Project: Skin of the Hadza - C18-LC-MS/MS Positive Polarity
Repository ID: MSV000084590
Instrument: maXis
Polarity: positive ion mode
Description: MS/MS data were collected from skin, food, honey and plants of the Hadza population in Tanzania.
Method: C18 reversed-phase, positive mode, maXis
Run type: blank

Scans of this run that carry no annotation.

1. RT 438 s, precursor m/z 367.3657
**+++ [>25%]** 97.103 164.930 174.104 193.084 228.190 234.069 255.105 284.817 305.965 308.335 328.206 329.222 333.170 348.295 350.344 365.140 365.296 367.367

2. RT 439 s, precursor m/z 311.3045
**+++ [>25%]** 91.053 172.091 191.176 239.215 255.123 264.163 266.249 287.989 294.019 309.287
**++ [5-25%]** 267.275 270.179 286.786
**+ [<5%]** 265.182

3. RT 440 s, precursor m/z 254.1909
**+++ [>25%]** 254.190
**++ [5-25%]** 83.086 87.043 126.972 165.017 170.095 171.098 172.094 173.095 194.085 196.107 197.119 219.152 220.215 239.151
**+ [<5%]** 101.029 160.097 174.109

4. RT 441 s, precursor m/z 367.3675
**+++ [>25%]** 124.083 172.103 249.107 250.918 254.106 305.253 320.255 321.316 324.352 350.356 367.366
**++ [5-25%]** 107.084 189.162 234.121 254.179 264.870 297.292 324.850

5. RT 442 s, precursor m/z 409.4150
**+++ [>25%]** 80.949 135.127 147.101 158.966 164.921 229.030 321.307 333.309 338.344 348.324 349.319 351.344 353.266 373.235 376.316 381.009 407.205 409.417

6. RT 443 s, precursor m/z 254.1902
**+++ [>25%]** 172.096 254.190
**++ [5-25%]** 83.050 118.918 135.106 151.109 161.068 165.056 170.104 173.096 185.993 187.997 196.106 196.128 220.128 233.146 236.128 237.122

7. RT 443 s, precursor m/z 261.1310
**+++ [>25%]** 125.035 235.176 261.130
**++ [5-25%]** 143.990 218.141 243.886 244.098
**+ [<5%]** 163.970

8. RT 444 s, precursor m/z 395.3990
**+++ [>25%]** 95.090 98.105 113.132 135.115 150.098 163.062 200.954 277.226 301.197 306.318 311.237 331.218 335.782 337.314 354.296 357.147 393.347 395.395

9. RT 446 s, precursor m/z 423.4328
**+++ [>25%]** 119.088 163.114 172.101 231.211 246.184 309.288 318.761 332.327 334.207 361.872 363.314 377.316 381.417 384.733 384.799 390.263 394.354 421.161

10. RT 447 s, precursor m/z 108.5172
**+++ [>25%]** 95.034
**++ [5-25%]** 86.052

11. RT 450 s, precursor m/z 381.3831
**+++ [>25%]** 113.074 152.038 157.182 170.157 186.986 212.237 215.065 219.184 266.152 274.257 280.825 321.230 325.169 338.328 341.249 348.293 362.334 381.383

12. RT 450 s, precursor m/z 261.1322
**+++ [>25%]** 184.097 227.104 237.905 252.126 255.900 261.129
**++ [5-25%]** 220.853 244.121 246.098 259.212
**+ [<5%]** 146.842 197.949 232.105 240.010

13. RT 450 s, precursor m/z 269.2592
**+++ [>25%]** 101.057 112.041 124.048 132.992 147.114 165.163 173.095 186.109 199.173 213.133 222.923 226.150 226.263 227.197 229.146 238.052 255.131 269.258

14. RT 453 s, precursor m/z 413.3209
**+++ [>25%]** 413.323
**++ [5-25%]** 132.987 138.030 237.182 299.032 321.305 334.390 337.297 351.334 352.248 353.308 367.213 371.164 377.321 378.345 387.260 411.232 411.377

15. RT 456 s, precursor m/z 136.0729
**+++ [>25%]** 109.070 125.019 129.068 136.074
**++ [5-25%]** 91.052
**+ [<5%]** 80.950

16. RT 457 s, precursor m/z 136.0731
**+++ [>25%]** 136.071
**++ [5-25%]** 97.998 105.971

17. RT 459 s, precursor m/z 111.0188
**+++ [>25%]** 88.000 88.017 100.013 109.016

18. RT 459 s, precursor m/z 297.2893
**+++ [>25%]** 167.146 182.951 257.243 297.289
**++ [5-25%]** 98.092 140.046 182.076 183.105 186.109 192.984 193.191 202.133 239.084 253.868 254.280 255.232 257.071 264.174

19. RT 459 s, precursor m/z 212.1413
**+++ [>25%]** 92.047 110.107 120.089 130.107 139.015 152.026 159.127 170.102 212.144
**+ [<5%]** 198.949

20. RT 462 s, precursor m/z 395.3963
**+++ [>25%]** 97.105 127.154 213.197 223.229 242.850 254.141 269.161 293.132 329.194 331.304 337.046 350.343 351.344 360.260 377.327 379.336 393.290 395.399

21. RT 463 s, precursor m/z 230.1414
**+++ [>25%]** 124.085 132.997 172.098 174.963 184.888 186.101 191.100 211.219 230.144
**++ [5-25%]** 189.962

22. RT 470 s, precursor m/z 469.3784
**+++ [>25%]** 85.075 136.078 184.951 301.211 346.098 449.369 469.378
**++ [5-25%]** 141.030 224.078 239.083 239.145 274.131 325.304 333.328 428.224 450.395 466.366 467.749

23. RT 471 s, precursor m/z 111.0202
**+++ [>25%]** 88.005 89.004 97.007 100.014

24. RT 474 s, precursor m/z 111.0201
**+++ [>25%]** 98.008 100.852 100.956 109.018 109.125
**++ [5-25%]** 100.021

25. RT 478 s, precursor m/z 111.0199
**+++ [>25%]** 89.005 97.008 100.015 107.010 109.013
**++ [5-25%]** 100.100 108.948

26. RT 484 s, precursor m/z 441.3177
**+++ [>25%]** 96.922 111.115 128.079 155.051 172.108 174.986 190.902 240.075 257.040 342.767 347.240 350.348 379.289 423.355 439.360 441.321
**++ [5-25%]** 296.056 355.835

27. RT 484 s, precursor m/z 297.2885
**+++ [>25%]** 95.083 97.063 101.054 117.088 123.112 132.081 193.192 214.191 224.192 239.237 251.911 254.287 255.197 257.170 257.227 257.248 275.266 297.288

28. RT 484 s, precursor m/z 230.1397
**+++ [>25%]** 92.986 129.976 149.089 165.961 173.092 175.110 184.892 188.113 189.124 196.127 213.156 230.139
**++ [5-25%]** 112.954

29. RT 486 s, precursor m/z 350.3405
**+++ [>25%]** 350.341
**++ [5-25%]** 83.017 139.142 141.124 154.156 176.999 185.154 210.186 216.920 224.204 225.218 247.097 252.240 303.242 304.257 306.324 321.317 331.296

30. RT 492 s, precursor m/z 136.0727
**+++ [>25%]** 136.076
**++ [5-25%]** 94.942 117.955 118.970

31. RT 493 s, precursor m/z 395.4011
**+++ [>25%]** 102.071 111.123 190.927 195.118 226.949 247.129 248.143 258.144 294.185 350.353 353.300 354.098 374.202 379.308 379.391 380.321 393.371 395.398

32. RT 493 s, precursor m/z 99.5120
**+++ [>25%]** 88.005 97.013 98.004
**++ [5-25%]** 77.000

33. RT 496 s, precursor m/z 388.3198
**+++ [>25%]** 388.317
**++ [5-25%]** 141.110 157.071 185.898 212.169 272.983 281.173 303.835 314.145 332.261 338.385 341.370 342.312 345.281 371.223 372.239
**+ [<5%]** 354.204 386.387

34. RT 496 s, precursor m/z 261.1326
**+++ [>25%]** 191.116 261.130
**++ [5-25%]** 149.082 168.069 175.008 175.124 177.103 178.139 198.093 200.124 201.076 203.126 209.902 219.989 238.005 243.136
**+ [<5%]** 122.098

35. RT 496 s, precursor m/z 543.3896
**+++ [>25%]** 543.386
**++ [5-25%]** 84.091 157.994 177.113 184.891 187.107 199.062 212.076 212.952 221.179 224.086 233.089 305.227 369.841 430.390 517.441 523.414 541.235

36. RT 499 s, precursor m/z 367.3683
**+++ [>25%]** 85.097 97.105 101.063 139.147 169.125 172.099 182.190 252.892 255.154 298.948 309.273 321.263 346.801 349.215 365.123 365.275 365.354 367.368

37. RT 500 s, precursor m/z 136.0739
**+++ [>25%]** 130.394 136.072
**++ [5-25%]** 99.229 123.400
**+ [<5%]** 80.527

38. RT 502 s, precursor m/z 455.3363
**+++ [>25%]** 137.135 144.936 209.064 216.126 267.059 273.032 279.107 282.980 350.360 382.823 390.340 413.266 415.284 452.465 453.261 455.336
**++ [5-25%]** 113.066 353.108

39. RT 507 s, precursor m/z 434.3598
**+++ [>25%]** 133.087 138.092 155.049 224.075 251.041 307.158 311.309 333.291 357.181 388.380 390.415 411.291 417.341 420.377 425.750 432.256 432.339 434.360

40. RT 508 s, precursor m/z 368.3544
**+++ [>25%]** 83.017 112.111 123.117 127.147 249.225 252.879 254.110 254.136 255.249 309.248 320.271 320.338 329.234 350.345 366.229 366.321 366.353 368.358

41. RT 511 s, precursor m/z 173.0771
**+++ [>25%]** 86.033 110.020 114.094 160.103 169.958 173.078

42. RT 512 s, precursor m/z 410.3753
**+++ [>25%]** 95.032 100.919 108.041 129.107 166.085 172.119 216.921 224.206 235.856 280.224 338.341 348.331 366.372 369.291 376.316 393.354 408.369 410.372

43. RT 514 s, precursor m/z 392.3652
**+++ [>25%]** 109.102 113.033 113.136 116.975 132.990 154.122 167.037 181.903 193.179 196.206 266.284 309.059 334.305 336.274 349.355 353.792 375.335 390.267

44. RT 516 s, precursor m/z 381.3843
**+++ [>25%]** 97.103 107.084 188.032 188.106 310.287 338.338 364.322 365.374 379.380 381.385
**++ [5-25%]** 129.101 262.166 266.209 282.284 331.910 339.351 342.195 356.918

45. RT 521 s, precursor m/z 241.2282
**+++ [>25%]** 112.046 183.117 184.043 225.144 241.227
**++ [5-25%]** 98.060 118.996 129.103 165.125 171.142 175.034 199.222 238.057

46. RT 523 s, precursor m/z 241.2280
**+++ [>25%]** 113.130 130.106 132.070 142.061 163.068 183.214 212.134 224.119 239.147 241.228

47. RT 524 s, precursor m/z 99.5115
**+++ [>25%]** 87.999 97.007 99.511

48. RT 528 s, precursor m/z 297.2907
**+++ [>25%]** 177.156 254.294 297.290
**++ [5-25%]** 107.080 107.967 109.102 153.161 184.892 185.078 213.126 225.120 250.872 252.870 253.221 253.879 255.288 269.146 283.100

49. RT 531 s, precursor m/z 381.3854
**+++ [>25%]** 226.097 338.345 379.377 381.388
**++ [5-25%]** 97.099 123.122 137.017 239.264 250.281 263.998 268.859 294.308 316.906 320.331 337.204 337.327 350.252 363.313

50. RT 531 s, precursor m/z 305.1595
**+++ [>25%]** 305.157
**++ [5-25%]** 98.014 138.997 158.963 207.183 212.888 215.121 240.986 252.907 258.983 260.165 260.187 260.899 262.205 267.040 270.802 282.906 303.222

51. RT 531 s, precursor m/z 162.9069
**+++ [>25%]** 114.958 116.071 139.962

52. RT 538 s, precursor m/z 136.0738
**+++ [>25%]** 106.945 117.957 136.075
**++ [5-25%]** 94.061 95.956 118.065
**+ [<5%]** 128.897

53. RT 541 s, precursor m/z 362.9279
**+++ [>25%]** 90.975 158.967 161.177 175.111 224.080 226.953 281.260 297.005 297.280 305.310 319.282 320.339 345.207 360.658 361.146
**++ [5-25%]** 168.182 220.019 361.217

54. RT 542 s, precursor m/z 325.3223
**+++ [>25%]** 90.976 325.324
**++ [5-25%]** 101.073 112.111 143.115 158.970 169.197 177.103 185.164 213.192 214.253 230.087 250.013 256.054 278.250 284.815 309.304 323.316

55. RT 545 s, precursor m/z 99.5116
**+++ [>25%]** 98.008

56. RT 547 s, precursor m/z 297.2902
**+++ [>25%]** 297.291
**++ [5-25%]** 97.103 111.115 154.051 161.018 182.893 184.888 189.114 196.102 197.095 234.034 250.882 252.871 253.233 263.740 266.173 279.153 295.179

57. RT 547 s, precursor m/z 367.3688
**+++ [>25%]** 111.121 324.379 365.354 367.370
**++ [5-25%]** 114.892 134.107 142.156 153.090 171.137 184.897 196.186 210.181 277.246 277.270 282.151 310.014 338.110 350.347

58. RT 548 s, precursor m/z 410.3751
**+++ [>25%]** 198.185 239.171 348.333 376.317 408.349 410.372
**++ [5-25%]** 107.967 126.091 158.965 183.146 196.169 203.176 255.968 310.788 333.320 351.332 367.383 391.205

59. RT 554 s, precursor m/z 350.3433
**+++ [>25%]** 350.343
**++ [5-25%]** 97.105 110.097 111.115 124.121 158.963 175.163 192.141 207.088 216.919 260.723 276.261 303.308 321.311 322.317 333.309 348.227 348.350

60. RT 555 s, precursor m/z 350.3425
**+++ [>25%]** 350.345
**++ [5-25%]** 109.107 169.163 170.189 226.951 238.910 270.279 321.312
**+ [<5%]** 97.099 129.103 137.134 165.164 228.077 235.237 242.841 253.278 304.259 307.060

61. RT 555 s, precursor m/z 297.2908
**+++ [>25%]** 297.294
**++ [5-25%]** 97.099 111.130 123.102 132.082 157.081 177.005 181.193 184.890 207.208 238.004 252.878 254.278 255.138 256.171 256.264 263.149 280.129

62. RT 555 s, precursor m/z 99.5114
**+++ [>25%]** 76.939 80.938 83.084
**++ [5-25%]** 88.007

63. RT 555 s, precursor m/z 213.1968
**+++ [>25%]** 100.114 104.055 120.079 130.085 135.103 135.964 140.047 145.046 184.111 195.096 213.196

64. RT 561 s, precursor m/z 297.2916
**+++ [>25%]** 159.965 297.293
**++ [5-25%]** 90.976 97.099 116.999 125.131 157.133 160.972 162.991 167.042 184.890 226.058 231.105 231.150 238.901 254.282 257.121 282.154

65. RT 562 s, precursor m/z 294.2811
**+++ [>25%]** 90.975 98.079 123.124 158.964 195.196 226.952 294.282
**++ [5-25%]** 97.865 125.029 134.999 161.020 180.955 222.138 232.980 235.209 259.239 267.300 292.265

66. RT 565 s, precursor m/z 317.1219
**+++ [>25%]** 317.120
**++ [5-25%]** 104.045 129.067 148.936 158.965 206.005 206.097 216.117 229.153 237.153 245.202 248.127 251.969 256.124 259.216 273.173 298.172 315.192

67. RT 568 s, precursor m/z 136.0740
**+++ [>25%]** 95.059 105.067 118.065 125.011 136.073
**++ [5-25%]** 120.989

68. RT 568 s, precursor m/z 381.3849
**+++ [>25%]** 158.968 226.950 338.342 379.374 381.387
**++ [5-25%]** 97.103 128.113 178.118 179.183 194.183 196.217 226.208 243.958 244.147 318.263 320.333 323.227 338.381

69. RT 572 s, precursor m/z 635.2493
**+++ [>25%]** 158.962 187.104 191.026 191.068 226.956 309.360 315.185 358.181 366.774 393.197 430.920 437.164 479.208 501.047 548.246 589.489 633.429 635.249

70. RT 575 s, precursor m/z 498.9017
**+++ [>25%]** 216.926 226.951
**++ [5-25%]** 90.975 191.139 242.841 251.222 294.936 296.865 320.869 323.231 325.321 360.084 385.820 430.303 443.363 457.362 465.378 497.360

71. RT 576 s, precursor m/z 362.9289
**+++ [>25%]** 90.976 140.148 158.964 176.030 194.053 205.142 216.933 226.952 227.966 232.161 254.098 277.253 294.936 323.352 361.150 361.186 361.217 361.296

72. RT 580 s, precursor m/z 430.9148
**+++ [>25%]** 155.054 158.965 158.993 176.854 226.950 227.963 234.122 235.121 246.102 294.945 338.344 343.112 362.924 371.154 387.231 415.175 415.276 429.320

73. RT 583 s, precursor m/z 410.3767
**+++ [>25%]** 218.926 225.129 255.262 348.332 367.365 376.323 377.327 393.351 408.337 410.376
**++ [5-25%]** 161.020 243.223 272.155 289.278 322.970 339.336 366.395 406.727

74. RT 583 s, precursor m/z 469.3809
**+++ [>25%]** 121.066 252.165 378.889 466.481 469.374
**++ [5-25%]** 104.974 191.060 226.968 256.955 284.108 285.228 287.182 307.137 307.952 343.233 347.015 386.121 467.288
